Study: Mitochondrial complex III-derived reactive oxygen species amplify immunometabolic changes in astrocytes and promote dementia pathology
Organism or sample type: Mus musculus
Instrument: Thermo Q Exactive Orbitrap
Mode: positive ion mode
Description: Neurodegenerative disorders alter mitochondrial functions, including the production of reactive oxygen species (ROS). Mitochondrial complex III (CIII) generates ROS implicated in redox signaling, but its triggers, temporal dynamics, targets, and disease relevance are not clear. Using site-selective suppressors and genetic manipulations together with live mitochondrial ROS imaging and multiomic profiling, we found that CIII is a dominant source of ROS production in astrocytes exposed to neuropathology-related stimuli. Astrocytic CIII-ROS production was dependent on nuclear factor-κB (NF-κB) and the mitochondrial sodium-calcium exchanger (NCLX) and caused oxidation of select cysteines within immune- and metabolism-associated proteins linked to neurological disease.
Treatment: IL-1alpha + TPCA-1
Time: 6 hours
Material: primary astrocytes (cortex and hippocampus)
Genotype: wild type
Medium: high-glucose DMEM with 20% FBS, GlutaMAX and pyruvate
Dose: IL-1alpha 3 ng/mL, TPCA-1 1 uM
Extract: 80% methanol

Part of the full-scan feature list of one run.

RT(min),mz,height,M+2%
13.91,228.026,7.3e4,-
13.91,366.925,5.0e4,-
13.93,208.982,3.7e5,-
13.93,556.137,1.5e5,-
13.93,416.956,5.5e4,-
13.93,347.972,4.7e4,-
13.93,426.904,4.4e4,-
13.93,524.881,4.3e4,-
13.93,251.069,3.7e4,-
13.95,326.933,3.9e4,-
13.95,350.922,3.7e4,-
13.97,328.940,9.5e4,-
13.97,348.914,3.6e4,-
13.97,344.943,3.4e4,-
13.99,442.146,4.0e5,5
13.99,238.037,1.6e5,-
13.99,464.128,8.9e4,-
13.99,295.093,6.7e4,-
13.99,529.986,3.2e4,-
14.01,305.097,1.3e5,-
14.01,327.079,7.5e4,-
14.01,277.102,7.3e4,-
14.04,258.110,3.6e5,-
14.04,132.077,3.5e5,-
14.04,104.107,2.8e5,-
14.04,114.066,2.4e5,-
14.06,218.150,6.1e4,-
14.08,590.088,6.8e4,-
14.10,183.974,1.3e5,-
14.10,330.072,7.7e4,-
14.12,240.924,1.5e5,-
14.12,438.854,3.6e4,-
14.14,379.915,1.5e5,-
14.14,380.857,1.2e5,-
14.14,456.839,5.3e4,-
14.14,158.922,5.2e4,-
14.14,460.836,5.1e4,-
14.14,360.883,4.4e4,-
14.17,377.000,2.3e5,-
14.17,262.906,1.7e5,-
14.17,372.045,1.5e5,-
14.17,458.847,8.2e4,-
14.17,322.965,5.5e4,-
14.17,496.959,4.0e4,-
14.17,478.835,3.1e4,-
14.19,263.087,1.3e5,-
14.19,191.139,1.1e5,-
14.19,164.930,6.0e4,-
14.19,301.984,3.2e4,-
14.21,313.063,6.7e4,-
14.21,300.891,5.4e4,-
14.23,291.082,9.4e4,-
14.23,243.983,6.7e4,-
14.23,412.894,3.4e4,-
14.30,271.053,4.1e4,-
14.32,249.071,2.4e5,-
14.32,212.953,9.1e4,-
14.32,262.897,3.9e4,-
14.34,386.912,5.1e4,-
14.34,436.856,3.4e4,-
14.34,348.914,3.1e4,-
14.36,724.878,7.2e4,-
14.38,190.971,2.0e5,-
14.38,702.897,1.4e5,-
14.38,772.903,3.9e4,-
14.40,210.016,1.4e5,-
14.40,310.920,5.4e4,-
14.40,231.998,3.8e4,-
14.42,168.989,3.3e5,-
14.42,506.943,2.9e5,20
14.42,604.920,2.5e5,18
14.42,444.031,1.7e5,-
14.42,186.016,9.9e4,-
14.42,541.981,6.6e4,-
14.42,118.082,4.9e4,-
14.42,775.210,4.7e4,-
14.42,990.913,4.6e4,-
14.42,674.926,3.9e4,-
14.42,240.142,3.4e4,-
14.42,569.952,3.1e4,-
14.45,506.958,3.1e5,-
14.45,524.955,1.6e5,-
14.45,621.938,1.5e5,17
14.45,564.997,1.2e5,17
14.45,626.903,1.1e5,-
14.45,528.941,8.3e4,-
14.45,192.005,7.6e4,-
14.45,746.852,3.1e4,-
14.47,300.973,9.0e4,-
14.47,448.908,4.3e4,-
14.47,150.979,3.1e4,-
14.49,137.983,1.6e5,-
14.49,133.028,1.5e5,-
14.49,244.023,1.5e5,20
14.49,719.915,1.1e5,19
14.49,252.976,7.7e4,-
14.49,248.021,6.0e4,-
14.49,256.927,5.6e4,-
14.49,179.009,5.3e4,-
14.49,617.064,3.8e4,-
